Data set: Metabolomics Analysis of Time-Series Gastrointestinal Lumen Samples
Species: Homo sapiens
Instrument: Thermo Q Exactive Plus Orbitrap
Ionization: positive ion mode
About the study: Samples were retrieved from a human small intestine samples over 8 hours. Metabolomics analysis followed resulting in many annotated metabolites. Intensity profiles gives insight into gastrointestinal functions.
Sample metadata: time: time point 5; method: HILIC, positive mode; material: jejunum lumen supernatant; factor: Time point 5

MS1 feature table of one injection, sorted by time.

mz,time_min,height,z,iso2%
490.178,8.89,5.0e5,-,-
374.204,8.89,3.6e5,-,-
518.813,8.89,2.7e5,2,-
333.193,8.89,2.6e5,-,-
582.213,8.89,2.0e5,-,-
304.151,8.89,1.8e5,-,-
396.186,8.90,3.4e5,-,-
124.040,8.91,9.4e5,-,-
377.223,8.91,2.0e5,-,-
456.294,8.92,1.0e6,1,-
219.098,8.92,9.6e5,1,-
214.033,8.92,6.4e5,-,-
142.004,8.92,2.1e5,-,-
72.081,8.93,1.6e6,-,-
487.325,8.93,1.2e6,1,-
241.080,8.93,2.9e5,-,-
102.128,8.94,1.4e6,-,-
359.241,8.94,1.2e6,1,-
335.096,8.94,6.2e5,-,-
221.114,8.94,4.2e5,-,-
260.125,8.94,4.1e5,-,-
540.203,8.94,3.1e5,-,-
473.241,8.94,2.6e5,-,-
177.087,8.95,1.1e6,-,-
199.069,8.95,5.1e5,-,-
321.080,8.95,4.5e5,-,-
113.071,8.95,2.8e5,-,-
205.069,8.95,2.1e5,-,-
203.053,8.95,2.5e6,1,-
162.077,8.95,1.4e6,1,-
379.086,8.95,1.2e6,1,-
214.150,8.95,4.2e5,-,-
383.117,8.95,2.3e5,-,-
361.075,8.96,1.3e6,1,-
473.309,8.96,8.2e5,1,-
230.114,8.96,7.1e5,-,-
374.130,8.96,4.3e5,-,-
301.152,8.96,3.2e5,-,-
269.162,8.96,2.4e5,-,-
416.215,8.96,1.9e5,-,-
345.251,8.97,8.8e5,1,-
374.157,8.97,7.5e5,1,-
238.046,8.97,6.7e5,-,-
188.176,8.97,6.5e5,1,-
339.093,8.97,6.3e5,1,-
356.120,8.97,6.2e5,1,-
177.040,8.97,5.8e5,-,-
384.151,8.97,5.4e5,-,-
580.163,8.97,3.8e5,-,-
703.193,8.97,3.4e5,-,-
438.199,8.97,3.3e5,-,-
431.120,8.97,3.2e5,-,-
389.252,8.97,3.0e5,-,-
291.131,8.97,2.8e5,-,-
478.267,8.97,2.5e5,-,-
460.182,8.97,2.3e5,-,-
437.252,8.97,2.3e5,-,-
325.114,8.98,1.0e6,1,-
214.147,8.98,6.0e5,-,-
85.029,8.98,3.6e5,-,-
709.238,8.98,3.0e5,1,-
522.204,8.98,2.8e5,-,-
397.220,8.98,2.2e5,-,-
129.055,8.98,2.2e5,-,-
388.182,8.99,2.1e6,1,-
204.099,8.99,2.1e6,1,-
331.235,8.99,1.5e6,1,-
289.152,8.99,1.3e6,1,-
226.080,8.99,1.3e6,1,-
183.087,8.99,1.1e6,-,-
390.198,8.99,7.7e5,1,-
229.130,8.99,5.7e5,-,-
362.167,8.99,5.2e5,-,-
214.036,8.99,3.5e5,-,-
345.140,8.99,2.5e5,-,-
403.231,8.99,2.1e5,-,-
145.050,8.99,2.0e5,-,-
139.123,8.99,2.2e6,-,-
122.097,8.99,8.2e5,-,-
311.134,8.99,6.6e5,-,-
333.178,8.99,3.7e5,-,-
333.193,8.99,3.0e5,-,-
214.071,8.99,2.6e5,-,-
568.198,8.99,2.2e5,-,-
294.182,9.00,1.3e6,1,-
612.385,9.00,8.7e5,1,-
306.696,9.01,1.1e6,2,-
268.140,9.02,1.2e6,1,-
118.065,9.03,2.4e6,1,-
139.123,9.03,2.0e6,-,-
435.236,9.03,7.1e5,1,-
90.092,9.03,6.3e5,-,-
102.128,9.03,1.4e6,-,-
214.032,9.03,6.0e5,-,-
317.219,9.03,5.8e5,1,-
416.288,9.04,2.0e5,-,-
293.085,9.05,7.8e5,-,-
533.284,9.05,3.3e5,1,-
313.114,9.05,3.3e5,-,-
354.110,9.05,2.3e5,-,-
340.199,9.05,2.0e5,-,-
115.123,9.06,8.7e5,-,-
90.092,9.07,6.0e5,-,-
368.155,9.07,5.7e5,-,-
346.173,9.07,3.9e5,-,-
428.288,9.07,2.1e5,-,-
83.061,9.07,6.9e5,-,-
371.241,9.07,3.7e5,1,-
431.385,9.07,2.4e5,-,-
237.091,9.07,1.9e5,-,-
485.309,9.08,8.4e5,1,-
118.065,9.10,2.3e6,-,-
345.225,9.10,1.0e6,1,-
292.693,9.10,3.2e5,2,-
362.167,9.11,1.4e6,1,3
75.100,9.11,1.1e6,-,-
60.045,9.11,6.1e5,-,-
584.378,9.11,4.7e5,1,-
345.140,9.11,4.5e5,-,-
711.254,9.11,4.1e5,1,-
361.246,9.11,4.0e5,-,-
430.231,9.11,2.8e5,1,-
524.220,9.11,2.0e5,-,-
345.251,9.11,4.3e5,-,-
488.248,9.11,2.9e5,-,-
275.136,9.11,2.7e5,-,-
510.230,9.11,2.0e5,-,-
343.235,9.11,1.9e5,-,-
375.236,9.12,5.2e5,1,-
302.172,9.12,3.6e5,-,-
75.100,9.13,1.1e6,-,-
532.816,9.13,3.0e5,2,-
569.323,9.13,2.0e5,2,-
353.106,9.14,1.5e6,-,-
409.221,9.14,3.1e5,-,-
383.096,9.14,2.9e5,-,-
376.182,9.14,2.5e5,-,-
177.087,9.15,2.8e5,-,-
165.076,9.15,2.5e5,-,-
472.289,9.15,2.3e5,1,-
147.066,9.15,2.0e5,-,-
402.247,9.16,5.1e5,1,-
183.087,9.17,1.7e6,1,-
218.114,9.17,6.5e5,-,-
248.125,9.18,2.0e6,1,-
77.039,9.18,1.7e6,-,-
291.069,9.18,7.0e5,-,-
114.092,9.18,6.8e5,-,-
317.219,9.18,6.8e5,1,-
129.055,9.18,3.2e5,-,-
286.114,9.18,2.6e5,-,-
142.004,9.18,2.0e5,-,-
111.044,9.18,1.8e5,-,-
260.198,9.18,1.6e6,1,-
214.147,9.18,6.2e5,-,-
392.235,9.18,5.0e5,2,-
518.813,9.19,2.6e5,2,-
83.061,9.20,7.2e5,-,-
331.235,9.20,4.1e5,1,-
86.097,9.20,2.5e5,-,-
70.065,9.20,2.0e5,-,-
122.097,9.21,8.6e5,-,-
351.204,9.22,6.6e5,1,-
114.111,9.22,3.0e5,-,-
90.092,9.22,7.0e5,-,-
204.099,9.23,1.0e6,-,-
347.230,9.23,1.0e6,1,-
206.153,9.23,6.8e5,2,-
458.299,9.23,4.1e5,1,-
560.342,9.23,2.9e5,-,-
226.080,9.23,2.9e5,-,-
187.072,9.23,1.9e5,-,-
111.092,9.24,2.4e6,-,-
75.100,9.24,1.0e6,-,-
249.109,9.24,5.8e5,1,-
361.246,9.24,3.7e5,-,-
231.099,9.24,2.1e5,-,-
74.094,9.24,1.8e5,-,-
306.160,9.25,5.2e5,1,-
205.083,9.25,2.2e5,-,-
174.077,9.25,1.9e5,-,-
178.993,9.26,3.3e5,-,-
118.065,9.26,2.2e6,-,-
179.129,9.26,1.5e6,2,-
366.140,9.26,4.3e5,-,-
375.236,9.26,4.2e5,1,-
207.098,9.26,2.9e5,-,-
435.751,9.26,1.9e5,-,-
391.202,9.26,1.9e5,-,-
274.188,9.27,2.2e6,1,-
357.251,9.27,9.4e5,1,-
374.241,9.27,5.3e5,-,-
388.257,9.28,2.0e6,1,-
122.097,9.28,8.7e5,-,-
214.032,9.28,6.5e5,-,-
574.310,9.28,2.5e5,2,-
333.141,9.28,1.8e5,-,-
83.061,9.29,6.5e5,-,-
234.109,9.29,3.5e5,-,-
402.247,9.29,3.1e5,1,-
255.146,9.29,2.6e5,-,-
379.183,9.29,2.0e5,-,-
185.129,9.29,2.0e5,-,-
163.072,9.30,3.6e5,-,-
74.085,9.30,2.0e5,-,-
248.125,9.30,2.0e5,-,-
432.283,9.30,2.0e5,-,-
372.189,9.30,2.0e5,-,-
102.128,9.30,1.5e6,-,-
345.225,9.30,8.6e5,1,-
115.123,9.30,8.3e5,-,-
346.173,9.30,4.3e5,-,-
312.168,9.30,2.7e5,-,-
436.231,9.30,1.9e5,-,-
246.182,9.31,2.4e6,1,-
389.240,9.31,4.3e5,1,-
497.149,9.31,3.3e5,1,-
527.160,9.32,1.9e6,1,5
175.145,9.32,1.8e6,1,-
416.263,9.32,4.4e5,1,-
298.102,9.32,3.3e5,-,-
181.028,9.32,2.7e5,-,-
644.399,9.32,2.4e5,1,-
189.135,9.33,1.5e6,1,-
272.136,9.33,5.1e5,-,-
119.053,9.33,2.8e5,-,-
198.177,9.33,1.9e5,-,-
204.099,9.33,1.9e5,-,-
118.065,9.34,2.1e6,-,-
83.061,9.34,7.0e5,-,-
91.058,9.34,4.1e5,-,-
440.226,9.34,2.6e5,-,-
381.080,9.34,2.0e5,-,-
518.237,9.34,1.4e6,1,-
277.104,9.34,1.1e6,1,-
134.045,9.34,8.0e5,-,-
364.123,9.34,4.3e5,-,-
299.086,9.34,3.0e5,-,-
331.235,9.34,2.4e5,-,-
259.093,9.34,2.4e5,-,-
343.235,9.34,2.3e5,-,-
403.231,9.34,2.2e5,-,-
259.622,9.34,2.1e5,-,-
562.311,9.34,2.0e5,-,-
139.123,9.35,1.6e6,-,-
75.100,9.35,1.1e6,-,-
252.108,9.35,3.1e5,-,-
331.210,9.35,2.9e5,-,-
136.058,9.35,2.2e5,-,-
274.091,9.35,2.1e5,-,-
360.151,9.36,1.0e6,1,-
304.162,9.36,7.9e5,1,-
214.148,9.36,6.2e5,-,-
479.181,9.36,3.3e5,-,-
287.125,9.36,3.3e5,-,-
281.659,9.37,2.9e5,2,-
227.017,9.37,2.5e5,-,-
178.071,9.37,2.2e5,-,-
360.189,9.37,2.1e5,-,-
294.113,9.37,1.8e5,-,-
111.092,9.37,2.2e6,-,-
89.108,9.37,9.5e5,-,-
116.107,9.37,8.1e5,-,-
253.130,9.38,3.6e5,-,-
222.061,9.38,2.4e5,-,-
491.783,9.38,2.2e5,2,-
235.093,9.39,3.8e5,-,-
89.108,9.40,1.9e6,1,-
317.219,9.40,6.9e5,1,-
505.262,9.40,3.8e5,-,-
329.158,9.40,3.6e5,-,-
255.108,9.40,3.0e5,-,-
553.218,9.40,2.7e5,-,-
462.219,9.41,1.7e6,1,6
434.188,9.41,1.2e6,1,-
417.161,9.41,3.5e5,-,-
455.117,9.41,3.0e5,-,-
533.271,9.41,2.0e5,-,-
461.237,9.41,2.0e5,-,-
102.128,9.41,1.4e6,-,-
262.104,9.41,5.8e5,1,-
163.072,9.41,3.4e5,-,-
214.034,9.42,6.2e5,-,-
375.236,9.42,4.0e5,-,-
214.144,9.42,3.5e5,-,-
261.145,9.42,2.6e5,-,-
284.086,9.42,2.5e5,-,-
409.221,9.42,2.0e5,-,-
403.256,9.43,3.1e5,-,-
303.203,9.43,2.1e5,-,-
310.177,9.44,4.0e5,-,-
381.214,9.44,3.2e5,-,-
361.246,9.44,3.1e5,-,-
275.136,9.45,2.3e6,1,-
527.160,9.45,1.2e6,1,-
207.640,9.45,9.3e5,2,-
122.097,9.45,8.2e5,-,-
217.083,9.45,2.4e5,-,-
246.182,9.45,6.7e5,1,-
522.204,9.45,6.4e5,1,-
331.210,9.45,3.2e5,-,-
227.114,9.47,2.1e6,1,-
473.284,9.47,4.0e5,1,-
480.216,9.47,2.9e5,2,-
161.129,9.47,2.8e5,-,-
417.247,9.47,1.9e5,-,-
295.114,9.48,1.4e6,-,-
258.110,9.48,2.0e5,-,-
295.060,9.48,1.9e5,-,-
276.120,9.49,1.2e6,-,-
347.230,9.49,9.7e5,1,-
115.123,9.49,7.2e5,-,-
83.061,9.49,7.0e5,-,-
403.231,9.49,2.3e5,-,-
247.141,9.49,2.0e5,-,-
189.135,9.49,1.3e6,1,7
142.948,9.49,2.3e5,-,-
77.039,9.50,1.5e6,-,-
214.030,9.50,4.6e5,-,-
136.590,9.50,2.6e5,-,-
235.093,9.50,1.9e5,-,-
135.102,9.51,5.2e5,1,-
75.100,9.52,1.1e6,-,-
115.103,9.52,7.1e5,-,-
134.118,9.52,3.9e5,-,-
256.091,9.52,2.7e5,-,-
375.225,9.53,6.6e5,1,-
110.072,9.53,3.7e5,-,-
193.082,9.53,3.2e5,-,-
462.270,9.53,2.1e5,2,-
388.257,9.53,2.2e5,-,-
283.102,9.54,4.4e5,-,-
272.161,9.54,2.2e5,-,-
317.219,9.54,2.0e5,-,-
337.091,9.54,2.0e5,-,-
261.120,9.55,1.5e6,1,-
110.072,9.55,4.9e5,-,-
343.210,9.55,4.1e5,-,-
220.094,9.55,2.7e5,-,-
160.102,9.56,1.3e6,-,-
115.103,9.56,1.3e6,-,-
75.100,9.56,9.0e5,-,-
170.093,9.56,3.4e5,-,-
114.097,9.56,3.0e5,-,-
183.091,9.56,3.0e5,-,-
389.240,9.56,3.0e5,-,-
162.106,9.56,2.3e5,-,-
527.160,9.56,7.5e5,-,-
244.166,9.56,3.9e5,-,-
294.130,9.56,1.8e5,-,-
333.214,9.57,3.4e5,-,-
234.182,9.57,3.3e5,-,-
522.204,9.57,3.1e5,-,-
102.128,9.58,1.5e6,-,-
114.092,9.58,5.8e5,-,-
184.074,9.58,2.7e5,-,-
197.102,9.59,1.1e6,-,-
75.100,9.59,9.7e5,-,-
70.065,9.59,4.1e5,-,-
204.146,9.59,2.2e5,-,-
307.681,9.59,1.8e5,-,-
176.116,9.60,1.8e6,-,-
356.276,9.60,8.3e5,-,-
183.161,9.60,3.6e5,-,-
371.214,9.60,3.6e5,-,-
378.258,9.60,2.2e5,-,-
349.232,9.60,2.0e6,1,25
77.039,9.60,1.7e6,1,-
130.098,9.60,6.1e5,-,-
158.093,9.60,5.0e5,-,-
116.071,9.60,4.7e5,-,-
116.107,9.61,8.0e5,-,-
220.094,9.62,2.3e5,-,-
257.125,9.62,2.1e5,-,-
214.100,9.63,9.3e5,-,-
291.131,9.63,2.6e5,-,-
102.128,9.63,1.5e6,-,-
75.100,9.63,1.1e6,-,-
329.194,9.63,6.4e5,1,-
550.236,9.63,2.8e5,-,-
147.113,9.64,1.5e6,-,-
214.146,9.64,5.9e5,-,-
130.086,9.64,4.3e5,-,-
85.029,9.64,2.2e5,-,-
325.114,9.64,2.2e5,-,-
272.173,9.65,7.3e5,1,-
142.004,9.65,2.0e5,-,-
205.130,9.66,1.1e6,-,-
163.133,9.66,9.7e5,-,-
213.099,9.66,7.3e5,-,-
174.136,9.66,3.2e5,-,-
244.167,9.66,2.7e5,-,-
345.214,9.66,2.6e5,-,-
157.081,9.66,2.3e5,-,-
90.092,9.67,1.4e6,-,-
92.131,9.67,9.2e5,-,-
169.095,9.67,6.6e5,-,-
154.157,9.67,4.7e5,-,-
129.103,9.67,4.4e5,-,-
177.145,9.67,3.1e5,-,-
